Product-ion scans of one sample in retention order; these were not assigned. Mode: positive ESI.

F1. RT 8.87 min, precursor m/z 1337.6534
669.2210 100
613.1695 44
557.0952 12

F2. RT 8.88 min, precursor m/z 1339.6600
670.2874 100
669.2902 62
671.2952 57
614.2308 44
613.2353 32
615.3345 22
558.1346 11
557.1585 11
559.1915 7
313.1702 4

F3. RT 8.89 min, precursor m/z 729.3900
670.1691 100
614.3849 26
699.4146 20
671.3124 9
481.1566 5
613.3876 5
680.2514 4

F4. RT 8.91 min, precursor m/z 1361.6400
692.2006 100
693.1837 65
691.2100 57

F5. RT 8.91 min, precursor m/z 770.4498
669.3388 100
707.3105 45
671.4985 38
753.5595 28
691.4664 25
552.2353 24
427.0068 20
678.3163 20
714.5112 19
711.5509 17
738.3643 17
420.9348 17
725.5924 16
681.2463 12

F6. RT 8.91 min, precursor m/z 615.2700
559.2115 100
314.1232 71
615.2747 62
313.1197 60
558.2097 55
315.1251 42
370.1854 37
371.1881 23
369.1823 21
181.0260 14
283.1090 11
284.1125 10
503.1486 7
189.0311 7

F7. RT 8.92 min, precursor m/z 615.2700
558.1625 100
559.0791 94
557.1928 14
370.0959 7
313.0277 5
369.0994 5
314.0295 4

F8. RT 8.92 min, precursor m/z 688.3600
660.3794 100
673.4780 60
523.2051 20
671.3660 20
661.2806 17
669.3640 14
632.3578 5
613.2087 4
677.2575 4

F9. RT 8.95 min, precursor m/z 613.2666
313.1195 100
557.2053 77
613.2678 35
369.1821 28
283.1089 13
245.0935 8
501.1435 8
181.0259 6
227.0465 6
189.0311 5

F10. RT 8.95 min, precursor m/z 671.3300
615.2743 100
370.1852 60
671.3375 56
559.2115 45
371.1879 44
369.1822 39
614.2715 39
558.2090 29
314.1231 18
313.1193 18
181.0258 17
315.1252 8
283.1087 7
284.1122 6

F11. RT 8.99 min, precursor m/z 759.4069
401.2080 100
227.0676 39
575.3467 26
245.0941 15
701.3624 11
127.0155 10
241.0616 8
557.1970 7
646.3494 6
236.1650 6
445.9576 6
418.3185 5
498.7185 5
498.7571 5

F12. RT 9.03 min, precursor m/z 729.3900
670.2851 100
671.3499 90
669.3958 12
614.2388 11
593.2255 10
599.4326 7
711.4799 6
616.1725 6
521.3470 6
710.6479 5
429.1199 4
684.3832 4

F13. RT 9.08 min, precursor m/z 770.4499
669.3185 100
683.3698 64
685.1863 64
710.4953 58
712.3058 40
707.2020 35
752.4946 33
753.5043 30
552.3340 19
469.0934 19
686.1793 18
726.3614 17
672.2156 16
684.5753 14

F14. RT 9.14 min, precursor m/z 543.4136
198.0887 100
543.4148 33
104.1067 20
346.3328 12
139.0154 5

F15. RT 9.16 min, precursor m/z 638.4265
582.2429 100
526.1818 33
581.2390 16
525.1800 10
394.0909 9
393.0857 9
354.1910 9
353.1827 7
337.0253 5

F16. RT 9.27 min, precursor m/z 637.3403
637.3415 100
353.1874 97
581.2833 95
525.2217 23
165.0311 14
297.1247 11
581.2121 8
241.0623 7
525.1534 4

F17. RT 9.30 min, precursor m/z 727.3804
369.2180 100
385.2133 66
669.3760 31
245.0939 20
229.0985 19
613.2637 15
301.1545 6
283.1459 5
557.2064 4
427.2324 4

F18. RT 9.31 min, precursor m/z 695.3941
637.3408 100
581.2780 37
353.1870 13
695.3929 9
327.2299 6
525.2244 4

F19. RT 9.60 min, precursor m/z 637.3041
581.2128 100
393.0588 78
525.1486 27
337.1045 25
469.0898 21
413.0414 9
449.2152 6
306.9821 6
363.2131 5

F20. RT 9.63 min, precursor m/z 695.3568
677.2548 100
621.2644 76
637.3500 42
457.1625 36
635.2631 26
597.2058 25
678.2838 18
563.2857 17
610.2491 15
357.0370 14
453.1283 14
647.2944 13
295.1805 13
456.4751 12

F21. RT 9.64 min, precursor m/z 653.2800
597.2198 100
653.2828 76
541.1570 35
329.0971 9
409.0633 8

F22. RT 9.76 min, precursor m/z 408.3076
250.1781 100
334.2709 92
266.1725 72
267.1760 58
248.1615 36
249.1656 31
408.3091 30
137.0186 24
322.8167 20
268.1777 19
221.1742 19
150.0887 18
206.1516 14
178.1202 14

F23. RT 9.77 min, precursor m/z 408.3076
250.1205 100
221.1512 93
266.1463 73
362.2667 66
249.1479 30
406.2621 27
220.1959 24
222.2234 21
334.2402 20
248.0871 10
390.2480 6
294.1806 5
267.1111 4

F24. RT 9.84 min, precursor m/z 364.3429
272.2571 100
290.2757 72
346.2884 68
271.2577 23
345.3142 20
254.2553 18
253.2655 6

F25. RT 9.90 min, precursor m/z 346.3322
272.2671 100
254.2703 44
271.2351 20
290.2341 19
328.1554 12
253.2363 10
121.0094 10
135.0116 9
158.1399 4
149.1647 4
98.0416 4

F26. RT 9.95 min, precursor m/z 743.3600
685.4438 100
725.4589 77
658.0533 56
670.3704 55
684.4946 49
669.4531 46
683.3899 38
680.1204 37
726.6254 27
607.1106 25
524.3596 22
724.6589 22
613.4149 20
687.2922 20

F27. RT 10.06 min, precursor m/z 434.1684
385.0891 100
237.0696 30
417.1053 21
416.4688 8

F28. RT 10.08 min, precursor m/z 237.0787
219.1300 100
179.1004 28
201.1765 26
104.0237 24
177.0980 20
195.1424 7
159.1791 6
191.0653 5
180.9912 5
121.0787 5
137.0749 5
220.1349 4
152.9978 4
217.9408 4

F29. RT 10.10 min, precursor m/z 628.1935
371.0692 100
445.0495 37
223.0180 35
592.9825 32
355.0581 25
611.1812 8
207.0007 6
610.3707 6
389.0429 4

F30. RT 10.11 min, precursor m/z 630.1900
373.0514 100
371.0300 58
594.9326 55
447.0466 43
222.9722 36
372.0716 33
574.1135 29
357.0726 27
224.9729 26
355.0495 15
446.1285 13
612.7491 13
445.0275 11
224.0905 11

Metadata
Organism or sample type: Homo sapiens
MS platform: LTQ Velos ETD
Material: cerebrospinal fluid
Clinical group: undiagnosed disease patient or relative
Method: LC-MS/MS lipidomics, positive mode
Data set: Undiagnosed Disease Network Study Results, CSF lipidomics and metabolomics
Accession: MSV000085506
